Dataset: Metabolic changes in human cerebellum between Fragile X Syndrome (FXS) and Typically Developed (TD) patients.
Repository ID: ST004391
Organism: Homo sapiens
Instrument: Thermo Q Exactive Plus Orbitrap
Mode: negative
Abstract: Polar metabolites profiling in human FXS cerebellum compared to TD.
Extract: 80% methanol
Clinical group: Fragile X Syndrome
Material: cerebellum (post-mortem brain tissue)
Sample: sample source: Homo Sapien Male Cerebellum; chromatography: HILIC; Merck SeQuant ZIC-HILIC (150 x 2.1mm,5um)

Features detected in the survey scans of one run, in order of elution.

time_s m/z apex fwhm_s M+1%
287 281.018 2.0e4 13 -
288 114.933 1.8e5 28 -
288 101.060 1.3e5 58 -
288 265.044 7.8e4 13 -
288 111.055 6.6e4 17 -
288 100.932 5.8e4 12 -
288 263.997 3.9e4 10 -
288 308.063 3.6e4 13 -
288 110.024 3.5e4 33 -
288 116.932 2.4e4 7 -
288 116.923 2.3e4 6 -
288 182.053 2.0e4 10 -
288 132.922 2.0e4 6 -
288 555.239 4.3e4 12 34
288 283.987 2.2e4 12 -
288 289.998 2.1e4 15 -
289 121.028 2.0e5 10 -
289 87.044 1.4e5 63 -
289 281.992 5.4e4 10 -
289 156.920 2.7e4 15 -
289 146.045 2.5e4 12 -
289 385.071 2.0e4 10 -
289 359.004 1.9e4 12 -
290 408.142 5.9e4 9 21
291 307.062 1.5e5 13 -
291 342.988 8.3e4 15 -
291 279.039 7.4e4 13 11
291 378.061 5.0e4 13 21
291 238.002 5.0e4 12 15
291 147.044 4.9e4 15 -
291 583.270 2.6e4 10 32
291 213.149 2.2e4 38 -
291 243.100 2.0e4 7 -
292 178.017 6.3e4 12 -
292 156.066 3.2e4 17 -
292 139.006 2.9e4 36 -
292 249.049 2.4e4 12 -
292 454.150 2.1e4 13 -
294 173.092 3.1e4 28 -
294 138.019 2.3e4 12 -
294 245.078 3.1e4 13 -
297 160.948 3.0e4 16 -
297 308.074 2.2e4 13 -
298 91.029 1.2e5 4 -
298 216.088 2.9e4 7 -
298 239.105 2.3e4 3 -
298 164.046 2.2e4 19 -
298 166.061 2.1e4 12 -
298 186.114 2.1e4 7 -
299 114.933 1.9e5 12 -
299 121.028 1.7e5 10 -
299 136.033 1.4e5 4 -
299 131.035 8.0e4 9 -
299 202.073 3.0e4 10 -
299 145.086 2.8e4 71 -
299 213.089 2.7e4 9 -
299 165.077 2.5e4 10 -
301 197.005 6.1e4 25 -
301 149.060 3.3e4 26 -
301 219.001 2.6e4 13 -
301 133.065 2.2e4 22 -
302 97.028 2.9e4 6 -
302 272.884 2.5e4 28 -
302 210.956 2.3e4 20 -
302 348.972 2.2e4 14 -
302 168.102 2.1e4 28 -
304 274.949 1.3e5 17 -
304 120.065 1.0e5 87 -
304 232.962 9.3e4 12 10
304 162.957 4.8e4 122 -
304 326.980 4.0e4 10 -
304 110.975 2.9e4 80 -
304 337.016 2.6e4 17 -
304 151.039 2.4e4 10 -
304 485.000 2.4e4 12 46
304 467.046 2.0e4 10 -
305 91.029 1.3e5 12 -
305 82.028 1.1e5 6 -
305 175.062 8.4e4 6 -
305 172.986 8.0e4 20 -
305 208.961 6.9e4 16 -
305 124.050 6.5e4 4 -
305 208.951 6.3e4 16 -
305 125.034 5.2e4 20 -
305 328.017 4.9e4 141 -
305 187.062 4.5e4 10 -
305 290.923 4.3e4 14 -
305 110.035 4.3e4 15 -
305 149.046 3.9e4 9 -
305 463.029 3.7e4 7 41
305 271.070 3.3e4 7 -
305 270.952 3.2e4 10 -
305 225.089 2.9e4 4 -
305 152.046 2.9e4 6 -
305 252.941 2.8e4 9 -
305 237.090 2.8e4 8 -
305 108.055 2.3e4 7 -
305 213.149 2.2e4 9 -
305 473.054 2.1e4 13 -
306 504.140 3.1e4 12 30
